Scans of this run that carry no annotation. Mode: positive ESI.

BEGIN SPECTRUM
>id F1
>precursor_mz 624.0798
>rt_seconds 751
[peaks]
	351.985; 2%
	393.998; 3%
	414.005; 3%
	416.005; 2%
	456.022; 2%
	476.027; 3%
	478.024; 7%
	540.046; 15%
	541.045; 3%
	558.059; 4%
	622.075; 100%
	624.077; 3%
END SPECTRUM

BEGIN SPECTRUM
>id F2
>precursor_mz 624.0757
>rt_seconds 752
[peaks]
	289.962; 2%
	393.997; 4%
	456.018; 4%
	476.026; 3%
	478.020; 5%
	540.043; 12%
	541.040; 3%
	558.052; 3%
	622.071; 100%
END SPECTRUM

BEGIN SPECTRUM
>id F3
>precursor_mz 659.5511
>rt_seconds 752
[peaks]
	120.094; 10%
	144.076; 14%
	162.086; 22%
	184.086; 9%
	205.121; 11%
	247.253; 13%
	252.285; 22%
	252.895; 10%
	264.285; 49%
	288.142; 10%
	309.145; 10%
	332.271; 9%
	362.205; 10%
	387.992; 9%
	424.496; 13%
	472.302; 10%
	490.189; 9%
	597.323; 9%
	607.505; 10%
	617.221; 9%
	646.647; 9%
	659.548; 100%
END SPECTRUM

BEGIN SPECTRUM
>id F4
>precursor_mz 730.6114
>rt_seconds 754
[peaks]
	141.096; 4%
	152.198; 4%
	183.157; 5%
	184.083; 100%
	192.090; 4%
	265.274; 5%
	306.290; 5%
	307.317; 5%
	337.291; 15%
	338.298; 5%
	339.306; 20%
	339.352; 5%
	340.311; 6%
	369.354; 4%
	390.297; 4%
	392.313; 6%
	421.306; 4%
	424.077; 4%
	474.827; 4%
	496.373; 10%
	590.578; 5%
	592.609; 6%
END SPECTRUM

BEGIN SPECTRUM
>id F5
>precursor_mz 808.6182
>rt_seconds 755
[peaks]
	146.986; 34%
	148.023; 7%
	184.081; 100%
	196.815; 7%
	209.011; 8%
	284.832; 8%
	344.055; 7%
	394.740; 8%
	403.389; 9%
	454.254; 7%
	471.384; 9%
	587.656; 7%
	604.561; 8%
	605.576; 8%
	625.548; 18%
	626.545; 10%
	627.559; 21%
	749.534; 8%
	751.566; 9%
	805.639; 12%
	806.635; 15%
	808.617; 18%
END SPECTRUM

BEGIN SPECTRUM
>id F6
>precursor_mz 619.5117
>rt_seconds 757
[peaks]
	125.997; 7%
	288.943; 8%
	289.954; 15%
	291.949; 7%
	329.967; 10%
	331.966; 9%
	339.262; 10%
	351.974; 10%
	353.969; 14%
	393.983; 26%
	413.993; 13%
	415.987; 17%
	456.005; 18%
	457.999; 8%
	476.012; 19%
	478.008; 39%
	496.019; 7%
	540.027; 100%
	541.028; 9%
	558.039; 30%
	617.495; 11%
	619.514; 17%
END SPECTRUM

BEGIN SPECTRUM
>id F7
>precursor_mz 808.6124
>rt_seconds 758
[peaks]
	146.986; 31%
	184.080; 100%
	185.084; 12%
	185.898; 7%
	187.019; 9%
	195.072; 7%
	208.005; 12%
	228.142; 8%
	295.028; 9%
	356.217; 8%
	503.339; 8%
	603.556; 7%
	604.552; 7%
	625.537; 19%
	626.554; 10%
	721.020; 7%
	749.540; 17%
	749.660; 8%
	750.527; 10%
	751.567; 8%
	792.628; 8%
	808.617; 26%
END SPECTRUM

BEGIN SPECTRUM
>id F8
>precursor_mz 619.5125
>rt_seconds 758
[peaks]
	245.947; 6%
	274.942; 6%
	289.954; 6%
	291.948; 9%
	309.968; 8%
	329.973; 6%
	331.967; 12%
	337.239; 8%
	339.261; 15%
	351.973; 11%
	393.985; 34%
	413.990; 13%
	415.987; 9%
	456.002; 25%
	458.002; 6%
	476.010; 28%
	478.006; 40%
	520.010; 6%
	540.026; 100%
	541.033; 7%
	558.037; 35%
	619.516; 13%
END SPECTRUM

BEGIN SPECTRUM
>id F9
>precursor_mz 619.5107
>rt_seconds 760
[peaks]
	247.941; 6%
	248.987; 6%
	287.958; 6%
	289.955; 6%
	290.939; 8%
	291.947; 6%
	329.966; 8%
	331.964; 9%
	339.262; 21%
	349.975; 7%
	351.969; 10%
	393.983; 19%
	395.982; 6%
	413.990; 20%
	415.987; 16%
	456.003; 14%
	476.008; 22%
	478.004; 53%
	540.023; 100%
	541.028; 9%
	558.034; 31%
	619.510; 18%
END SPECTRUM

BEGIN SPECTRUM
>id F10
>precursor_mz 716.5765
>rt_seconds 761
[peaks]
	125.020; 5%
	184.076; 81%
	185.077; 9%
	199.137; 6%
	247.245; 7%
	252.270; 17%
	254.251; 9%
	254.285; 6%
	264.271; 100%
	265.275; 29%
	272.262; 13%
	282.282; 10%
	339.292; 17%
	340.297; 7%
	506.501; 12%
	518.500; 33%
	519.500; 10%
	520.513; 7%
	536.506; 21%
	537.513; 12%
	538.526; 10%
	556.536; 8%
END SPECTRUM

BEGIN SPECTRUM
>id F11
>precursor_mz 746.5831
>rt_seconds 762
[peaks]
	137.042; 3%
	144.064; 3%
	149.136; 3%
	179.185; 3%
	183.102; 3%
	184.077; 100%
	185.081; 12%
	201.160; 3%
	265.268; 3%
	273.173; 3%
	274.996; 3%
	339.298; 3%
	340.302; 4%
	374.393; 3%
	408.331; 3%
	422.286; 3%
	502.119; 4%
	605.556; 26%
	606.558; 10%
	709.376; 3%
	732.572; 4%
	744.609; 3%
END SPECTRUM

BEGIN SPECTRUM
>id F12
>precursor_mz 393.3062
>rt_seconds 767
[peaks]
	140.988; 6%
	149.026; 100%
	150.030; 13%
	153.004; 7%
	164.086; 6%
	167.039; 8%
	167.145; 6%
	170.999; 11%
	173.016; 11%
	175.154; 5%
	184.076; 24%
	189.009; 9%
	189.036; 5%
	197.070; 6%
	199.007; 6%
	199.025; 8%
	213.046; 8%
	258.127; 6%
	261.106; 5%
	311.879; 6%
	313.168; 6%
	331.190; 8%
END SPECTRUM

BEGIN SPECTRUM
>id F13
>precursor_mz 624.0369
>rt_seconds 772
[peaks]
	393.973; 3%
	413.980; 2%
	455.991; 2%
	475.996; 3%
	477.991; 6%
	540.009; 13%
	558.020; 4%
	622.034; 100%
	624.040; 3%
END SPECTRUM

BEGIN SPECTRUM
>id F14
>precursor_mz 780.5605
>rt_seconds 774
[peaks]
	125.009; 8%
	146.982; 21%
	148.121; 5%
	155.015; 4%
	184.074; 100%
	185.080; 12%
	269.230; 5%
	281.860; 4%
	285.248; 4%
	366.176; 4%
	389.301; 6%
	399.261; 5%
	442.135; 4%
	539.199; 4%
	577.515; 5%
	597.595; 4%
	599.516; 13%
	600.494; 6%
	723.500; 8%
	776.603; 5%
	778.595; 7%
	780.554; 9%
END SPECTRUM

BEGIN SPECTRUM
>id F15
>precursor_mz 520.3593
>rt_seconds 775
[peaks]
	158.002; 9%
	184.076; 17%
	223.999; 12%
	249.071; 13%
	251.049; 19%
	252.054; 10%
	254.969; 11%
	263.075; 9%
	305.133; 25%
	306.131; 10%
	308.114; 11%
	351.262; 9%
	361.197; 100%
	362.202; 41%
	363.176; 27%
	364.173; 14%
	402.821; 9%
	417.258; 39%
	418.267; 16%
	419.235; 12%
	473.325; 12%
	474.309; 9%
END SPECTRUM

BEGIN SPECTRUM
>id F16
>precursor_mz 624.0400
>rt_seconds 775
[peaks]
	331.958; 2%
	351.963; 2%
	393.975; 5%
	413.981; 3%
	415.974; 4%
	455.994; 3%
	475.997; 3%
	477.993; 8%
	540.011; 16%
	541.013; 2%
	558.023; 5%
	622.036; 100%
	624.039; 3%
END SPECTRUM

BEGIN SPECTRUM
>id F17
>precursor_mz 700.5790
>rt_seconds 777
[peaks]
	61.996; 4%
	123.119; 4%
	126.073; 4%
	151.149; 3%
	184.041; 6%
	184.076; 56%
	247.171; 4%
	252.272; 17%
	256.264; 5%
	264.270; 100%
	265.274; 13%
	266.288; 4%
	282.282; 14%
	293.152; 4%
	313.277; 8%
	337.189; 4%
	339.294; 5%
	502.501; 6%
	504.503; 5%
	520.516; 11%
	522.529; 7%
	682.563; 8%
END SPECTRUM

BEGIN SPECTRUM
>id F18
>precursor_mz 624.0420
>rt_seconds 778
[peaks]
	269.941; 2%
	331.959; 2%
	333.957; 2%
	351.964; 3%
	393.974; 4%
	413.983; 4%
	415.977; 3%
	455.994; 3%
	457.987; 2%
	475.997; 4%
	477.995; 8%
	540.013; 16%
	541.013; 3%
	558.024; 5%
	622.038; 100%
	624.044; 2%
END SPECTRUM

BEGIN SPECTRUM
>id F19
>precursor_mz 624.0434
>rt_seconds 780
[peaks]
	331.958; 2%
	393.975; 4%
	413.983; 2%
	455.997; 4%
	475.999; 3%
	477.995; 5%
	540.013; 15%
	541.017; 2%
	558.025; 3%
	622.038; 100%
	624.045; 3%
END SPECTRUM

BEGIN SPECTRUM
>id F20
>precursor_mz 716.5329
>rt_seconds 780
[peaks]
	95.086; 9%
	123.120; 6%
	184.075; 100%
	185.078; 9%
	204.094; 5%
	239.239; 7%
	263.240; 7%
	264.273; 9%
	266.307; 5%
	282.284; 6%
	293.299; 5%
	306.285; 11%
	331.268; 5%
	346.838; 5%
	506.505; 5%
	538.522; 5%
	574.495; 7%
	575.509; 77%
	575.645; 5%
	576.514; 41%
	577.511; 11%
	664.630; 5%
END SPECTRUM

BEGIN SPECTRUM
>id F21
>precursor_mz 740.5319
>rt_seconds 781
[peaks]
	109.107; 13%
	120.965; 11%
	151.157; 15%
	155.016; 14%
	164.011; 19%
	174.144; 13%
	184.075; 86%
	193.159; 13%
	263.241; 20%
	311.767; 11%
	313.281; 33%
	329.069; 14%
	330.246; 12%
	575.504; 14%
	597.495; 14%
	599.510; 100%
	600.444; 12%
	600.512; 32%
	601.521; 23%
	651.064; 11%
	738.535; 19%
	738.552; 17%
END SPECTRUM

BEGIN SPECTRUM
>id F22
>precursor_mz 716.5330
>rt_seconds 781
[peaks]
	95.086; 5%
	109.103; 7%
	151.147; 4%
	161.135; 5%
	175.149; 5%
	177.166; 4%
	184.076; 50%
	186.077; 4%
	239.241; 6%
	245.231; 5%
	263.235; 6%
	264.271; 7%
	282.290; 4%
	306.281; 5%
	307.292; 3%
	319.266; 3%
	337.279; 8%
	378.282; 4%
	454.310; 4%
	575.512; 100%
	576.514; 38%
	577.519; 10%
END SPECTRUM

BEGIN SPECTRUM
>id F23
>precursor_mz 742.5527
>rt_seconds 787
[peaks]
	95.087; 6%
	123.083; 4%
	123.124; 7%
	125.003; 6%
	133.102; 5%
	135.120; 9%
	137.136; 4%
	164.013; 4%
	175.151; 6%
	184.077; 76%
	245.231; 9%
	263.238; 7%
	265.258; 9%
	306.283; 11%
	308.297; 5%
	337.273; 5%
	599.516; 21%
	600.517; 9%
	601.531; 100%
	602.535; 46%
	603.538; 13%
	740.572; 5%
END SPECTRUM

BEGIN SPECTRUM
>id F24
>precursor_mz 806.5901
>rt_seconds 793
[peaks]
	125.004; 4%
	146.985; 15%
	168.988; 4%
	184.078; 100%
	185.082; 11%
	186.080; 6%
	215.014; 4%
	245.234; 4%
	290.941; 4%
	338.351; 3%
	366.155; 4%
	412.879; 4%
	446.694; 4%
	535.402; 4%
	599.515; 6%
	603.561; 4%
	621.503; 14%
	623.506; 5%
	625.558; 4%
	748.876; 3%
	804.575; 9%
	806.590; 4%
END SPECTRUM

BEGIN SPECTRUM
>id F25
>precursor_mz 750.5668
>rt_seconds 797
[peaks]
	95.090; 13%
	105.072; 15%
	107.090; 20%
	119.092; 18%
	121.107; 18%
	184.079; 70%
	185.082; 13%
	187.155; 15%
	189.168; 18%
	203.185; 20%
	266.288; 17%
	269.232; 17%
	292.309; 32%
	359.268; 16%
	361.287; 100%
	362.286; 51%
	364.271; 28%
	385.284; 93%
	386.292; 34%
	387.297; 54%
	390.290; 42%
	609.540; 35%
END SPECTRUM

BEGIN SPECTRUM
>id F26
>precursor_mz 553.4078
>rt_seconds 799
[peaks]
	102.848; 7%
	109.105; 7%
	163.149; 7%
	182.971; 7%
	194.205; 7%
	245.236; 6%
	263.201; 13%
	264.204; 8%
	264.275; 13%
	282.288; 11%
	313.187; 100%
	314.191; 8%
	315.192; 7%
	421.330; 7%
	499.396; 7%
	506.502; 7%
	508.365; 7%
	509.289; 7%
	548.292; 7%
	550.642; 8%
	551.384; 10%
	553.408; 44%
END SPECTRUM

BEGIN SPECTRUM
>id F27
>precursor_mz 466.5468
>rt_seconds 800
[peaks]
	122.094; 8%
	143.824; 8%
	147.055; 9%
	149.027; 28%
	174.990; 14%
	192.037; 9%
	197.952; 9%
	213.049; 8%
	274.108; 9%
	281.103; 8%
	288.142; 8%
	303.364; 9%
	327.213; 8%
	355.303; 8%
	361.206; 9%
	379.928; 8%
	395.182; 8%
	418.357; 8%
	446.348; 8%
	464.324; 9%
	464.456; 8%
	466.547; 100%
END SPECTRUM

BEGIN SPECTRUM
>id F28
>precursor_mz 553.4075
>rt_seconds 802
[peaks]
	121.101; 6%
	155.093; 5%
	183.143; 6%
	218.167; 7%
	244.213; 5%
	253.275; 6%
	254.252; 5%
	263.208; 11%
	264.274; 18%
	264.299; 10%
	272.958; 5%
	291.005; 5%
	297.106; 5%
	313.190; 100%
	313.223; 8%
	314.192; 10%
	315.192; 5%
	341.226; 7%
	529.229; 6%
	551.482; 5%
	551.648; 6%
	553.407; 67%
END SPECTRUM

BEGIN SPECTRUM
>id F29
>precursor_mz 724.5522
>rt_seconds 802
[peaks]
	107.088; 11%
	119.094; 14%
	125.102; 11%
	129.076; 13%
	159.116; 12%
	161.134; 16%
	175.117; 16%
	185.139; 11%
	191.184; 12%
	203.184; 28%
	215.194; 12%
	279.274; 26%
	285.178; 11%
	330.289; 35%
	337.284; 65%
	339.298; 13%
	361.284; 100%
	362.289; 31%
	363.295; 12%
	364.270; 39%
	585.541; 28%
	721.619; 12%
END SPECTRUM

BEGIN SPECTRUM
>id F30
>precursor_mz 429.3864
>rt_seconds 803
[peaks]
	125.006; 11%
	132.112; 11%
	137.100; 20%
	149.103; 12%
	153.099; 12%
	153.131; 11%
	159.018; 13%
	163.115; 38%
	165.098; 100%
	166.097; 17%
	173.011; 14%
	173.144; 12%
	177.098; 18%
	191.114; 16%
	198.123; 12%
	199.140; 11%
	205.130; 20%
	233.158; 13%
	247.176; 19%
	303.261; 11%
	381.236; 13%
	429.382; 12%
END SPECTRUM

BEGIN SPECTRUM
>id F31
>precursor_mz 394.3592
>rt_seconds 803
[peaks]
	94.067; 1%
	106.068; 1%
	134.101; 14%
	135.106; 1%
	163.121; 1%
	174.996; 1%
	197.100; 1%
	206.015; 1%
	213.056; 1%
	226.115; 1%
	267.891; 1%
	274.142; 1%
	277.085; 1%
	301.912; 1%
	322.261; 2%
	323.271; 4%
	324.273; 1%
	328.366; 1%
	336.279; 1%
	349.757; 1%
	363.095; 1%
	394.360; 100%
END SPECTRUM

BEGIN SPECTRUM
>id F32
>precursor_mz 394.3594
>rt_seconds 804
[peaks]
	106.066; 1%
	134.101; 16%
	135.102; 1%
	148.116; 1%
	282.233; 1%
	308.257; 1%
	309.254; 1%
	322.262; 2%
	323.269; 3%
	324.275; 1%
	394.359; 100%
END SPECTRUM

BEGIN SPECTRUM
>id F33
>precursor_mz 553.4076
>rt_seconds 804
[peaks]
	157.110; 4%
	169.093; 4%
	192.051; 4%
	196.787; 4%
	252.268; 4%
	253.289; 4%
	254.039; 4%
	259.015; 4%
	263.206; 11%
	263.775; 4%
	264.246; 4%
	266.199; 4%
	275.278; 4%
	282.344; 5%
	313.190; 100%
	314.193; 28%
	314.255; 4%
	315.189; 8%
	411.098; 4%
	543.685; 4%
	551.368; 4%
	553.407; 60%
END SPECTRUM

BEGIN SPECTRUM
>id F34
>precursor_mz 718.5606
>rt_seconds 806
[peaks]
	95.088; 8%
	96.092; 7%
	97.107; 10%
	133.085; 9%
	151.153; 14%
	153.131; 7%
	184.079; 57%
	239.243; 23%
	245.236; 12%
	265.264; 9%
	268.278; 8%
	282.285; 11%
	308.299; 9%
	313.282; 12%
	314.283; 12%
	465.687; 9%
	575.521; 74%
	576.524; 29%
	577.536; 100%
	578.537; 48%
	579.534; 8%
	697.646; 8%
END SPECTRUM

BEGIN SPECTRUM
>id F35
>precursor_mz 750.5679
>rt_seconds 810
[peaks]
	119.088; 7%
	123.087; 6%
	129.060; 7%
	133.102; 14%
	135.119; 8%
	145.103; 8%
	147.121; 8%
	184.080; 24%
	203.184; 13%
	269.236; 7%
	292.310; 9%
	330.288; 12%
	359.272; 6%
	361.285; 100%
	362.289; 31%
	363.301; 7%
	364.272; 9%
	385.286; 6%
	387.301; 16%
	390.287; 19%
	609.541; 8%
	611.561; 9%
END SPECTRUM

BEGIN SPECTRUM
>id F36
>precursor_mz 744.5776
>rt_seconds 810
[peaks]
	95.088; 5%
	109.104; 16%
	123.121; 9%
	124.125; 5%
	135.122; 7%
	164.014; 7%
	184.079; 55%
	247.250; 5%
	263.245; 7%
	265.261; 16%
	306.290; 7%
	308.305; 10%
	310.316; 5%
	337.285; 12%
	339.304; 8%
	340.306; 6%
	601.536; 69%
	602.541; 43%
	603.555; 100%
	603.640; 7%
	604.556; 47%
	605.560; 14%
END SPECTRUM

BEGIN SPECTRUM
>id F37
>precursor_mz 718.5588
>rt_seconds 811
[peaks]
	104.111; 7%
	109.107; 10%
	121.108; 9%
	123.119; 6%
	138.145; 6%
	141.161; 6%
	178.219; 6%
	184.079; 43%
	226.139; 6%
	239.245; 6%
	242.121; 7%
	264.247; 8%
	265.262; 7%
	306.299; 7%
	315.293; 6%
	574.888; 7%
	575.522; 50%
	576.524; 17%
	577.538; 100%
	578.545; 52%
	579.549; 7%
	679.480; 7%
END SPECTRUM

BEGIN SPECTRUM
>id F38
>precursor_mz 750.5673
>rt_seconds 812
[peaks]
	95.089; 14%
	107.087; 11%
	109.106; 10%
	145.106; 12%
	151.121; 10%
	159.121; 11%
	184.080; 34%
	185.088; 13%
	203.186; 17%
	292.309; 17%
	305.292; 14%
	361.286; 100%
	362.289; 21%
	364.272; 10%
	385.287; 13%
	387.301; 37%
	388.307; 15%
	390.291; 26%
	391.294; 10%
	606.567; 10%
	610.551; 21%
	611.553; 12%
END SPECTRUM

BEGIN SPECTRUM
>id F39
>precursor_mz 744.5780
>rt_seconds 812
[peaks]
	111.118; 4%
	113.100; 6%
	121.107; 7%
	123.120; 6%
	135.124; 4%
	151.154; 5%
	153.131; 4%
	164.013; 4%
	175.151; 4%
	184.079; 57%
	247.247; 10%
	264.248; 5%
	265.263; 14%
	266.267; 6%
	267.271; 4%
	310.321; 4%
	339.302; 9%
	601.539; 54%
	602.541; 27%
	603.554; 100%
	604.557; 47%
	605.561; 22%
END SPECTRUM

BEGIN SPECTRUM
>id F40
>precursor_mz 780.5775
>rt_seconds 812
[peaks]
	125.005; 4%
	146.987; 19%
	184.080; 100%
	185.082; 3%
	386.290; 2%
	575.519; 5%
	576.522; 5%
	597.504; 14%
	598.511; 7%
	721.502; 9%
	722.502; 3%
	780.577; 13%
END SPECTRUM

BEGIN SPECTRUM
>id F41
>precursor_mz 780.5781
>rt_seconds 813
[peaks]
	125.004; 2%
	146.987; 24%
	164.997; 3%
	184.080; 100%
	185.084; 3%
	478.349; 2%
	575.523; 9%
	576.528; 3%
	577.530; 2%
	597.505; 20%
	598.511; 5%
	599.525; 3%
	721.504; 10%
	722.503; 7%
	723.511; 2%
	780.579; 16%
END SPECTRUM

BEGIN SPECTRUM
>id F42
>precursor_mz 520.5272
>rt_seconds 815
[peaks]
	137.143; 5%
	142.170; 3%
	169.036; 4%
	237.099; 4%
	250.259; 6%
	251.057; 6%
	252.276; 17%
	254.296; 3%
	257.199; 4%
	262.262; 5%
	264.278; 100%
	265.281; 15%
	270.164; 4%
	278.292; 3%
	282.287; 17%
	283.292; 5%
	307.121; 18%
	331.225; 4%
	363.185; 25%
	419.256; 6%
	455.327; 4%
	475.315; 8%
END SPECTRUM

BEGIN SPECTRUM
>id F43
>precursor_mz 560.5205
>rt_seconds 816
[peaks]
	109.105; 6%
	159.132; 7%
	210.929; 6%
	228.949; 7%
	260.095; 7%
	262.261; 6%
	263.134; 6%
	264.275; 10%
	271.332; 7%
	273.185; 8%
	288.170; 6%
	290.178; 7%
	297.069; 7%
	334.180; 5%
	375.341; 7%
	425.417; 6%
	504.694; 6%
	505.355; 7%
	514.499; 6%
	544.567; 6%
	557.474; 6%
	560.519; 100%
END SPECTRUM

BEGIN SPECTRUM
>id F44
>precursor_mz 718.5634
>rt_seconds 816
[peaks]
	95.093; 6%
	111.120; 7%
	123.122; 6%
	136.132; 4%
	151.155; 4%
	173.024; 5%
	173.121; 5%
	184.078; 41%
	185.084; 7%
	221.237; 5%
	239.246; 9%
	265.263; 8%
	307.301; 4%
	308.304; 15%
	313.286; 6%
	331.410; 4%
	450.681; 5%
	498.794; 4%
	575.525; 7%
	577.539; 100%
	578.541; 32%
	579.548; 6%
END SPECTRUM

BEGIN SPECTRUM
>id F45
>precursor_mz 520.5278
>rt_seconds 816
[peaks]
	104.118; 3%
	111.087; 3%
	172.933; 3%
	184.084; 5%
	250.259; 6%
	251.060; 4%
	252.276; 15%
	256.270; 3%
	257.773; 3%
	262.261; 6%
	264.278; 100%
	264.330; 9%
	265.283; 26%
	266.281; 4%
	282.205; 3%
	282.290; 10%
	284.297; 5%
	307.124; 7%
	308.141; 3%
	363.185; 16%
	419.251; 5%
	520.521; 5%
END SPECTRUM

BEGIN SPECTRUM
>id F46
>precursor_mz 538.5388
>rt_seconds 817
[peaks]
	252.277; 11%
	253.279; 2%
	264.278; 100%
	265.281; 18%
	282.290; 14%
	283.292; 4%
	520.528; 2%
END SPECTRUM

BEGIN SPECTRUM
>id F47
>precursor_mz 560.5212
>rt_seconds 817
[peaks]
	116.082; 10%
	121.106; 7%
	181.094; 7%
	208.115; 9%
	253.280; 8%
	262.259; 8%
	264.296; 7%
	283.295; 9%
	296.138; 6%
	326.223; 7%
	331.137; 14%
	347.198; 7%
	357.143; 7%
	441.015; 9%
	510.454; 6%
	513.318; 5%
	519.303; 7%
	520.400; 7%
	542.505; 6%
	558.500; 10%
	558.568; 7%
	560.519; 100%
END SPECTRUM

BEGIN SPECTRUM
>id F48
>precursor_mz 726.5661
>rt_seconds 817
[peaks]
	125.099; 11%
	147.118; 13%
	149.144; 13%
	163.152; 16%
	164.011; 11%
	168.954; 11%
	175.159; 12%
	279.275; 14%
	283.272; 13%
	337.285; 100%
	339.302; 27%
	361.290; 30%
	362.287; 15%
	390.290; 33%
	392.320; 18%
	560.520; 11%
	562.555; 13%
	583.539; 12%
	585.537; 25%
	586.554; 11%
	587.576; 18%
	723.534; 15%
END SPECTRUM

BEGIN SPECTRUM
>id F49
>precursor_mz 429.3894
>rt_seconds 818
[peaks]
	122.082; 9%
	126.101; 9%
	139.077; 17%
	149.104; 32%
	163.118; 28%
	165.096; 100%
	166.102; 16%
	175.075; 10%
	177.098; 18%
	178.100; 12%
	180.026; 9%
	191.113; 9%
	202.145; 9%
	204.122; 9%
	205.133; 10%
	215.159; 11%
	220.083; 11%
	220.151; 10%
	233.159; 9%
	279.285; 11%
	317.263; 12%
	427.365; 9%
END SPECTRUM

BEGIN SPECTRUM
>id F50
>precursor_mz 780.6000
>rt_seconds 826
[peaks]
	93.077; 12%
	125.005; 12%
	146.991; 75%
	184.084; 100%
	187.111; 9%
	239.253; 9%
	283.255; 10%
	320.284; 10%
	386.303; 9%
	389.314; 10%
	437.831; 12%
	478.363; 9%
	575.534; 17%
	576.539; 9%
	595.214; 10%
	597.522; 40%
	598.525; 19%
	599.529; 11%
	622.459; 11%
	721.520; 44%
	722.521; 21%
	780.597; 44%
END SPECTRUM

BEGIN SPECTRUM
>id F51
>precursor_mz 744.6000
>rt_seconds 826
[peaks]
	95.090; 10%
	110.109; 10%
	111.125; 10%
	147.144; 12%
	175.169; 12%
	179.156; 9%
	184.084; 16%
	193.168; 11%
	205.205; 11%
	265.271; 17%
	266.268; 10%
	306.296; 18%
	308.315; 18%
	339.307; 10%
	340.307; 19%
	419.297; 13%
	419.427; 10%
	466.336; 10%
	602.565; 14%
	603.569; 100%
	604.580; 61%
	605.579; 25%
END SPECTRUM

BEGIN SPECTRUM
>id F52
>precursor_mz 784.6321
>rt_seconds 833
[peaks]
	95.090; 9%
	124.943; 10%
	141.175; 8%
	146.992; 10%
	164.109; 11%
	165.010; 8%
	184.084; 100%
	184.117; 12%
	185.088; 24%
	186.086; 8%
	264.279; 10%
	301.167; 9%
	396.201; 10%
	445.151; 10%
	502.511; 10%
	563.544; 8%
	599.541; 9%
	747.530; 9%
	781.593; 12%
	781.685; 9%
	782.597; 9%
	782.652; 9%
END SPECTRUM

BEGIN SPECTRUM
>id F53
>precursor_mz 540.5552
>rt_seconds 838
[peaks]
	108.090; 3%
	109.106; 3%
	135.123; 5%
	173.834; 3%
	239.238; 4%
	252.279; 6%
	253.287; 3%
	254.290; 5%
	256.275; 8%
	264.278; 100%
	265.282; 24%
	266.290; 22%
	267.067; 3%
	267.307; 6%
	282.291; 16%
	283.292; 6%
	284.230; 4%
	284.303; 17%
	522.549; 6%
	523.540; 5%
	538.541; 3%
	540.550; 3%
END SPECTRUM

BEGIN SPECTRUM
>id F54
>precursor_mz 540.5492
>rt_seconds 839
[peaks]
	116.053; 5%
	135.127; 5%
	252.277; 9%
	253.275; 6%
	256.272; 17%
	264.276; 100%
	265.279; 33%
	266.286; 14%
	282.287; 25%
	283.287; 8%
	284.304; 15%
	286.346; 5%
	302.313; 6%
	303.314; 5%
	502.526; 5%
	504.530; 7%
	504.567; 5%
	505.548; 5%
	520.529; 6%
	522.540; 19%
	523.547; 5%
	540.555; 5%
END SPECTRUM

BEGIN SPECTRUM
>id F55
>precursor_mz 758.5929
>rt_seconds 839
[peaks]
	125.003; 5%
	184.079; 100%
	185.081; 13%
	186.089; 5%
	187.040; 4%
	246.177; 3%
	269.190; 5%
	355.074; 3%
	413.253; 4%
	419.031; 5%
	496.362; 4%
	572.482; 5%
	743.590; 7%
	755.487; 7%
	755.968; 5%
	756.470; 4%
	756.547; 4%
	758.603; 6%
END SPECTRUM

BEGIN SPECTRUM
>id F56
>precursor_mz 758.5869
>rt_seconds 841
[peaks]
	125.003; 7%
	143.097; 9%
	146.994; 6%
	158.973; 8%
	166.065; 7%
	184.077; 100%
	184.111; 9%
	185.080; 36%
	186.082; 11%
	199.217; 8%
	200.186; 5%
	263.234; 6%
	305.999; 7%
	354.904; 6%
	492.174; 5%
	546.475; 6%
	592.596; 7%
	606.458; 6%
	697.485; 5%
	755.466; 7%
	755.516; 5%
	755.571; 7%
END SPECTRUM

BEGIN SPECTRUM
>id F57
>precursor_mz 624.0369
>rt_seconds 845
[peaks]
	125.990; 2%
	204.973; 2%
	287.946; 2%
	290.930; 2%
	291.938; 4%
	331.955; 4%
	351.960; 3%
	354.943; 3%
	373.965; 3%
	393.971; 3%
	395.969; 2%
	413.973; 3%
	415.971; 4%
	455.982; 3%
	457.979; 3%
	475.995; 5%
	477.991; 7%
	540.005; 14%
	541.011; 3%
	558.017; 8%
	622.030; 100%
	624.036; 7%
END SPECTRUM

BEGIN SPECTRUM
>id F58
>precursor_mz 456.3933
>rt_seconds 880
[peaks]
	101.051; 11%
	140.061; 12%
	191.094; 7%
	195.088; 9%
	206.994; 12%
	247.190; 7%
	307.187; 8%
	321.227; 7%
	338.040; 7%
	391.853; 6%
	398.697; 9%
	411.233; 7%
	454.359; 7%
	454.410; 8%
	456.396; 100%
END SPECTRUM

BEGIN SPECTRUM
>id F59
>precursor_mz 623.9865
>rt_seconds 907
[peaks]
	186.947; 6%
	246.901; 6%
	263.925; 5%
	289.918; 5%
	309.977; 5%
	351.929; 7%
	387.852; 6%
	393.937; 7%
	413.940; 9%
	415.944; 6%
	416.918; 6%
	433.944; 6%
	455.953; 6%
	457.941; 5%
	475.949; 7%
	477.949; 18%
	478.050; 5%
	478.948; 7%
	539.960; 27%
	557.967; 6%
	583.800; 4%
	621.977; 100%
END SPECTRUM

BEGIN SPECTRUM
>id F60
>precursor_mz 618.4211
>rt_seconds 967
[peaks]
	87.024; 25%
	146.914; 21%
	170.026; 21%
	184.049; 28%
	206.961; 26%
	225.995; 28%
	246.123; 22%
	254.939; 22%
	292.235; 28%
	321.099; 30%
	325.204; 21%
	331.953; 25%
	366.752; 28%
	393.973; 35%
	413.969; 35%
	416.955; 23%
	455.976; 36%
	475.984; 32%
	477.985; 82%
	539.999; 100%
	558.013; 32%
	616.169; 35%
END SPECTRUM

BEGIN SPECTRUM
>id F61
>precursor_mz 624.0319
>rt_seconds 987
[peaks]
	393.972; 3%
	413.977; 2%
	415.971; 2%
	455.987; 4%
	475.991; 3%
	477.988; 5%
	540.005; 12%
	558.013; 4%
	622.029; 100%
	624.031; 2%
END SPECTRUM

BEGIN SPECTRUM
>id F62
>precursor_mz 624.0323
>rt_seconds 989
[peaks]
	351.959; 3%
	393.970; 3%
	413.975; 2%
	415.972; 2%
	455.987; 4%
	475.991; 4%
	477.988; 7%
	540.005; 12%
	558.014; 4%
	622.028; 100%
	624.034; 4%
END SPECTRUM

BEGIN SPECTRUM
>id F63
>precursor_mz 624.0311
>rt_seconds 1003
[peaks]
	393.970; 3%
	413.976; 2%
	415.970; 2%
	455.985; 3%
	475.992; 3%
	477.988; 5%
	540.004; 12%
	558.014; 4%
	622.029; 100%
	624.033; 2%
END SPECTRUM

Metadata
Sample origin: Homo sapiens
Mass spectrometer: maXis
Material: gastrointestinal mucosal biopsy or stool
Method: aqueous extract, maXis
Dataset: Human dataset
